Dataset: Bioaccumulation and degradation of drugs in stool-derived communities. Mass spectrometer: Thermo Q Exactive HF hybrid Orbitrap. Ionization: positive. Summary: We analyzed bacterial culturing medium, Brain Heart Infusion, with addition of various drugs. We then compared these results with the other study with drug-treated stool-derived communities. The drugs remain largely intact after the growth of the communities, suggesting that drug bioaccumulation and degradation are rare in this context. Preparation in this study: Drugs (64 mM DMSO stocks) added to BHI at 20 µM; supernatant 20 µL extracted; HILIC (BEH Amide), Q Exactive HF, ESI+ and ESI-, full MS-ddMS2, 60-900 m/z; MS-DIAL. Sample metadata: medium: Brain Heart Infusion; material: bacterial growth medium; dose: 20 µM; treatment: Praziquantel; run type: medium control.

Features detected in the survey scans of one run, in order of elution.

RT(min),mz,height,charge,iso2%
2.05,228.1707,1.9e6,-,-
2.05,540.3760,9.7e5,1,-
2.05,327.2391,9.0e5,-,-
2.05,644.4137,8.3e5,-,-
2.05,166.1340,7.9e5,-,-
2.05,348.1557,6.9e5,-,-
2.05,332.2082,6.8e5,-,-
2.05,259.1290,6.2e5,-,-
2.05,417.2497,5.3e5,-,-
2.05,244.0969,5.2e5,-,-
2.05,137.0710,5.1e5,-,-
2.05,240.1018,5.0e5,-,-
2.05,509.3340,4.4e5,-,-
2.05,98.8298,4.4e5,-,-
2.05,148.0605,4.2e5,-,-
2.05,308.1970,4.1e5,-,-
2.05,410.2108,4.0e5,-,-
2.05,400.2919,3.9e5,-,-
2.05,754.4619,3.4e5,-,-
2.05,378.2391,3.2e6,1,-
2.05,445.2448,1.4e6,2,-
2.05,401.2760,1.1e6,1,-
2.05,496.3242,9.5e5,1,-
2.05,303.1340,8.2e5,-,-
2.05,126.0775,5.0e5,-,-
2.05,523.3608,4.7e5,-,-
2.05,228.1231,3.9e5,-,-
2.06,249.0906,1.3e6,-,-
2.06,158.0813,9.3e5,-,-
2.06,228.0980,7.1e5,-,-
2.06,233.0592,5.9e5,-,-
2.06,225.1599,3.8e5,-,-
2.06,436.2924,3.6e5,-,-
2.07,194.0925,4.3e6,1,-
2.07,268.1293,2.2e6,1,-
2.07,498.3289,1.6e6,1,-
2.07,232.1183,1.4e6,1,19
2.07,213.1234,1.1e6,-,-
2.07,101.0713,6.5e5,-,-
2.07,324.1455,6.1e5,-,-
2.07,392.1817,5.7e5,-,-
2.07,157.0973,5.0e5,-,-
2.07,678.4190,4.8e5,-,-
2.07,240.1233,4.7e5,-,-
2.07,301.2485,4.7e5,-,-
2.07,435.2606,4.6e5,-,-
2.07,243.0800,4.5e5,-,-
2.07,316.1870,3.4e5,-,-
2.07,124.0871,4.2e6,-,-
2.07,140.0707,2.9e6,-,-
2.07,113.0712,2.0e6,-,-
2.07,174.1238,1.5e6,-,-
2.07,151.0867,1.2e6,-,-
2.07,155.1179,1.1e6,-,-
2.07,359.2080,7.4e5,-,-
2.07,154.1088,7.3e5,-,-
2.07,684.3728,3.8e5,-,-
2.08,171.1129,3.5e6,1,-
2.08,210.1126,1.6e6,-,-
2.08,239.0850,1.4e6,-,-
2.08,282.1927,1.2e6,-,-
2.08,415.2916,9.8e5,1,-
2.08,106.0866,9.4e5,-,-
2.08,238.1187,9.2e5,-,-
2.08,270.2176,9.0e5,-,-
2.08,532.3136,8.1e5,-,-
2.08,172.1080,5.7e5,-,-
2.08,273.1445,5.6e5,-,-
2.08,174.1126,5.0e5,-,-
2.08,150.0662,4.7e5,-,-
2.08,355.1868,4.3e5,-,-
2.08,126.0915,4.1e5,-,-
2.08,411.2239,4.0e5,-,-
2.08,352.1658,3.9e5,-,-
2.09,314.0918,3.8e6,1,-
2.09,273.1269,2.8e6,-,-
2.09,377.1457,2.6e6,1,-
2.09,319.1655,1.4e6,-,-
2.09,172.0968,1.3e6,-,-
2.09,414.2237,8.6e5,-,-
2.09,143.1180,8.2e5,-,-
2.09,708.4299,5.8e5,1,-
2.09,90.0917,5.6e5,-,-
2.09,408.2494,4.8e5,-,-
2.09,539.2531,4.4e5,-,-
2.09,288.1013,4.4e5,-,-
2.10,388.2920,1.7e6,1,-
2.10,252.1820,1.2e6,-,-
2.10,176.1281,1.0e6,-,-
2.10,337.2235,9.7e5,-,-
2.10,147.0764,7.7e5,-,-
2.10,280.1659,5.1e5,-,-
2.10,459.2631,4.1e5,-,-
2.10,244.1291,3.5e5,-,-
2.10,215.1391,1.1e6,-,-
2.10,213.0872,1.0e6,-,-
2.10,218.1387,6.4e5,-,-
2.10,226.1549,4.8e5,-,-
2.10,643.3822,4.3e5,-,-
2.10,511.2512,4.0e5,-,-
2.11,230.1135,4.4e6,-,-
2.11,132.1132,4.2e6,-,-
2.11,269.0883,3.9e6,-,-
2.11,485.3449,3.6e6,1,-
2.11,564.3510,2.6e6,1,-
2.11,159.1128,1.5e6,-,-
2.11,199.1442,1.3e6,-,-
2.11,576.3503,1.2e6,-,-
2.11,739.4139,1.0e6,-,-
2.11,447.2605,7.4e5,-,-
2.11,465.2471,5.6e5,-,-
2.11,205.0970,4.7e5,-,-
2.11,134.1177,4.2e5,-,-
2.12,407.2390,3.3e6,-,-
2.12,231.1166,2.7e6,-,-
2.12,110.0716,2.3e6,-,-
2.12,503.2003,2.2e6,-,-
2.12,234.1124,1.6e6,-,-
2.12,443.2504,1.4e6,-,-
2.12,256.2023,1.0e6,-,-
2.12,302.5212,8.8e5,-,-
2.12,247.1290,6.3e5,-,-
2.12,293.2334,3.9e5,-,-
2.12,214.1549,3.8e5,-,-
2.12,82.0536,1.1e6,-,-
2.12,449.2742,8.1e5,-,-
2.12,249.1602,4.7e5,-,-
2.12,267.1339,4.0e5,-,-
2.12,677.3638,3.5e5,-,-
2.12,102.0553,3.4e5,-,-
2.13,238.1916,2.9e6,-,-
2.13,169.0972,2.7e6,-,-
2.13,562.3350,1.7e6,-,-
2.13,282.1927,1.2e6,-,-
2.13,314.1789,1.0e6,-,-
2.13,233.1033,9.4e5,-,-
2.13,673.3191,9.3e5,-,-
2.13,150.0775,9.2e5,-,-
2.13,431.2324,6.2e5,-,-
2.13,261.1447,6.1e5,-,-
2.13,69.7046,5.9e5,-,-
2.13,387.2603,5.8e5,-,-
2.13,650.3357,5.3e5,-,-
2.13,482.2982,5.1e5,-,-
2.13,69.7058,4.2e5,-,-
2.13,685.3667,4.2e5,-,-
2.13,238.1553,3.8e5,-,-
2.14,140.0899,4.2e6,-,-
2.14,357.2287,3.7e6,1,-
2.14,195.1606,3.0e6,1,-
2.14,344.1820,1.5e6,-,-
2.14,207.1131,1.2e6,-,-
2.14,694.4151,1.2e6,-,-
2.14,544.3137,6.3e5,-,-
2.14,350.2073,6.3e5,-,-
2.14,408.2429,5.2e5,-,-
2.14,538.2748,4.9e5,-,-
2.14,226.1184,4.5e5,-,-
2.14,394.2342,4.1e5,-,-
2.14,304.1767,3.9e6,1,-
2.14,83.0496,3.5e6,-,-
2.14,324.1458,2.9e6,-,-
2.14,297.1268,2.2e6,-,-
2.14,67.5474,6.9e5,-,-
2.14,364.2231,6.5e5,-,-
2.14,273.1449,5.8e5,-,-
2.14,67.5485,4.8e5,-,-
2.14,791.4157,4.8e5,-,-
2.14,589.3441,4.6e5,-,-
2.14,98.0716,4.2e5,-,-
2.14,507.2569,4.2e5,-,-
2.15,224.1758,2.3e6,-,-
2.15,183.1128,2.0e6,1,-
2.15,528.2487,1.4e6,-,-
2.15,118.0977,7.0e5,-,-
2.15,754.4497,7.0e5,-,-
2.15,386.2761,6.7e5,-,-
2.15,497.3449,6.5e5,-,-
2.15,275.1058,4.1e5,-,-
2.15,266.1023,4.0e5,-,-
2.15,630.3593,3.5e5,-,-
2.16,293.1722,3.0e6,-,-
2.16,304.1656,2.1e6,-,-
2.16,294.1674,1.6e6,-,-
2.16,202.1550,1.3e6,-,-
2.16,335.0438,1.2e6,-,-
2.16,649.3322,1.0e6,-,-
2.16,214.1071,6.8e5,-,-
2.16,346.1611,6.8e5,-,-
2.16,680.3978,6.1e5,-,-
2.16,253.1185,6.0e5,-,-
2.16,396.2242,5.9e5,-,-
2.16,725.3983,4.0e6,1,-
2.16,235.0537,3.4e6,-,-
2.16,257.1008,2.4e6,-,-
2.16,110.0715,2.3e6,-,-
2.16,235.1413,1.6e6,-,-
2.16,76.0762,1.4e6,-,-
2.16,234.1126,1.3e6,-,-
2.16,326.1711,1.3e6,1,-
2.16,550.3356,1.1e6,-,-
2.16,513.2687,1.0e6,-,-
2.16,117.1025,1.0e6,-,-
2.16,273.0746,9.9e5,-,-
2.16,479.2869,8.5e5,-,-
2.16,673.4034,8.4e5,-,-
2.16,207.1239,7.5e5,-,-
2.16,273.2176,6.4e5,-,-
2.16,217.1546,6.2e5,-,-
2.16,223.1444,5.8e5,-,-
2.16,529.2427,5.6e5,-,-
2.16,546.3273,4.6e5,-,-
2.16,266.1611,4.5e5,-,-
2.17,524.3445,3.6e6,1,-
2.17,235.1811,2.0e6,-,-
2.17,229.1548,1.6e6,-,-
2.17,549.3394,1.6e6,-,-
2.17,374.2763,1.2e6,-,-
2.17,158.0965,1.0e6,-,-
2.17,790.4130,8.8e5,-,-
2.17,413.2757,8.0e5,-,-
2.17,401.2759,7.8e5,-,-
2.17,122.8197,5.0e5,-,-
2.17,445.3018,4.6e5,-,-
2.17,414.1875,4.1e5,-,-
2.17,200.1282,4.0e5,-,-
2.17,271.1403,3.8e5,-,-
2.17,425.2761,3.7e5,-,-
2.18,581.3662,2.1e6,1,-
2.18,386.1684,1.8e6,-,-
2.18,631.3200,1.7e6,1,-
2.18,657.3973,1.5e6,1,-
2.18,173.1285,1.4e6,-,-
2.18,282.1563,1.2e6,-,-
2.18,399.2598,1.2e6,-,-
2.18,126.0664,1.2e6,-,-
2.18,433.2448,1.1e6,1,-
2.18,422.2398,9.7e5,-,-
2.18,732.4662,6.2e5,-,-
2.18,498.3287,5.7e5,-,-
2.18,220.1082,4.8e5,-,-
2.18,255.1338,4.2e5,-,-
2.18,170.0813,3.4e5,-,-
2.19,393.2359,3.7e6,-,-
2.19,276.1708,3.4e6,-,-
2.19,221.1034,2.5e6,-,-
2.19,315.1918,9.1e5,-,-
2.19,60.5459,5.0e5,-,-
2.19,616.3817,4.8e5,-,-
2.19,282.1816,4.3e5,-,-
2.19,60.5469,4.0e5,-,-
2.19,243.1835,3.8e5,-,-
2.19,207.0878,3.3e6,-,-
2.19,360.1950,2.8e6,1,7
2.19,638.3875,2.3e6,1,-
2.19,225.1598,1.2e6,-,-
2.19,259.1653,9.8e5,-,-
2.19,305.1497,9.2e5,-,-
2.19,602.3663,8.3e5,1,-
2.19,321.1446,8.0e5,-,-
2.19,399.2729,7.9e5,-,-
2.19,349.1758,5.5e5,-,-
2.19,724.4006,5.1e5,-,-
2.19,219.1240,5.1e5,-,-
2.19,477.2711,5.0e5,-,-
2.19,228.0689,4.9e5,-,-
2.19,436.2191,4.4e5,-,-
2.19,799.5071,4.3e5,-,-
2.20,213.1234,4.4e6,1,-
2.20,229.0642,4.0e6,1,-
2.20,115.0868,3.4e6,-,-
2.20,455.2616,3.0e6,1,-
2.20,303.1062,2.7e6,-,-
2.20,153.0540,1.9e6,-,-
2.20,258.1087,1.6e6,-,-
2.20,376.1604,1.6e6,1,-
2.20,548.2580,1.5e6,-,-
2.20,461.3336,1.2e6,-,-
2.20,378.1658,1.2e6,-,-
2.20,210.1601,1.1e6,-,-
2.20,428.2507,9.8e5,-,-
2.20,355.1612,8.6e5,-,-
2.20,618.3611,8.0e5,-,-
2.20,99.3006,7.0e5,-,-
2.20,441.2233,6.8e5,1,-
2.20,210.1108,6.8e5,-,-
2.20,414.2350,6.7e5,-,-
2.20,240.1230,5.9e5,-,-
2.20,210.1348,5.9e5,-,-
2.20,441.2455,5.3e5,-,-
2.20,135.0303,5.2e5,-,-
2.20,419.1905,5.0e5,-,-
2.20,339.1662,5.0e5,-,-
2.20,442.2658,5.0e5,-,-
2.20,170.0924,4.9e5,-,-
2.20,99.3027,4.8e5,-,-
2.20,379.1976,4.7e5,-,-
2.20,720.3813,4.6e5,-,-
2.20,507.2087,3.8e5,-,-
2.20,394.1764,3.8e5,-,-
2.20,264.2437,3.6e5,-,-
2.20,286.1761,3.6e5,-,-
2.20,317.1709,3.6e5,-,-
2.21,251.1141,3.8e6,1,-
2.21,185.1285,2.6e6,1,-
2.21,239.1391,2.0e6,-,-
2.21,240.1707,1.7e6,-,-
2.21,271.1652,1.6e6,-,-
2.21,236.1758,1.3e6,-,-
2.21,225.0871,1.3e6,-,-
2.21,181.0972,1.2e6,-,-
2.21,335.1460,1.2e6,-,-
2.21,268.1041,1.2e6,-,-
2.21,346.2340,1.0e6,-,-
2.21,258.1337,9.8e5,-,-
2.21,140.0819,9.8e5,-,-
2.21,182.0812,9.3e5,-,-
2.21,358.2086,9.3e5,-,-
2.21,547.2976,8.1e5,1,-
2.21,526.2710,7.3e5,-,-
2.21,185.0921,7.0e5,-,-
2.21,351.2025,6.8e5,-,-
2.21,232.1291,6.4e5,-,-
2.21,259.1289,5.7e5,-,-
2.21,415.2190,5.6e5,-,-
2.21,145.1336,5.6e5,-,-
2.21,190.1075,5.3e5,-,-
2.21,350.2075,4.9e5,-,-
2.21,322.1396,4.5e5,-,-
2.21,484.2767,4.2e5,-,-
2.21,62.0357,4.1e5,-,-
2.21,228.1346,4.0e5,-,-
2.21,373.2448,4.0e5,-,-
2.21,314.2076,3.6e5,-,-
2.21,404.1332,2.8e6,-,-
2.21,358.1429,2.4e6,1,-
2.21,209.1286,1.5e6,-,-
2.21,604.3455,1.5e6,1,-
2.21,429.2347,8.4e5,1,-
2.21,484.3129,8.3e5,1,-
2.21,302.1711,6.7e5,-,-
2.21,150.0584,6.5e5,-,-
2.21,172.9564,6.2e5,-,-
2.21,279.6681,6.2e5,-,-
2.21,250.1188,6.1e5,-,-
2.21,219.0975,6.0e5,-,-
2.21,199.1079,5.7e5,-,-
2.21,123.0555,5.2e5,-,-
2.21,171.0764,4.7e5,-,-
2.21,653.3395,4.5e5,-,-
2.21,183.0765,4.3e5,-,-
2.21,189.1234,4.1e5,-,-
2.21,243.1340,3.8e5,-,-
2.21,188.1394,3.5e5,-,-
2.21,266.1139,3.4e5,-,-
2.22,344.1816,3.2e6,1,-
2.22,689.4350,2.9e6,1,8
2.22,235.0748,2.1e6,-,-
2.22,345.2213,1.5e6,2,-
2.22,225.1235,1.5e6,-,-
2.22,203.1293,1.3e6,-,-
2.22,317.1820,1.2e6,-,-
2.22,232.1677,8.3e5,-,-
2.22,193.0972,6.7e5,-,-
2.22,132.5722,4.9e5,-,-
2.22,303.2109,4.6e5,-,-
2.22,132.5753,3.6e5,-,-
2.22,378.1775,3.3e5,-,-
2.22,275.1240,3.3e5,-,-
2.23,233.1034,2.2e6,-,-
2.23,419.2323,2.1e6,1,-
2.23,338.1824,2.0e6,1,-
2.23,228.1232,7.2e5,-,-
2.23,265.6526,4.9e5,-,-
2.23,291.1339,4.3e5,-,-
2.23,272.1241,3.9e5,-,-
2.23,318.1660,3.7e5,-,-
2.23,343.1879,3.7e6,1,13
2.23,162.0762,8.2e5,-,-
2.23,171.1129,5.6e5,-,-
2.23,226.1186,5.1e5,-,-
2.23,499.0571,4.3e5,-,-
2.24,711.0703,2.9e6,1,109
2.24,63.5395,2.8e6,-,-
2.24,715.0645,2.6e6,-,-
2.24,717.0614,1.4e6,-,-
2.24,709.0735,1.4e6,-,-
2.24,329.1499,1.2e6,-,-
2.24,474.2351,9.6e5,-,-
2.24,334.1400,5.6e5,-,-
2.24,338.0505,4.9e5,-,-
2.24,444.0572,4.3e5,-,-
2.24,448.0508,3.7e5,-,-
2.24,707.0762,3.5e5,-,-
2.24,501.0547,3.3e5,-,-
2.25,132.0657,2.8e6,-,-
2.25,202.0824,2.6e6,-,-
2.25,247.1080,2.1e6,1,-
2.25,146.0812,1.6e6,-,-
2.25,185.0558,1.2e6,-,-
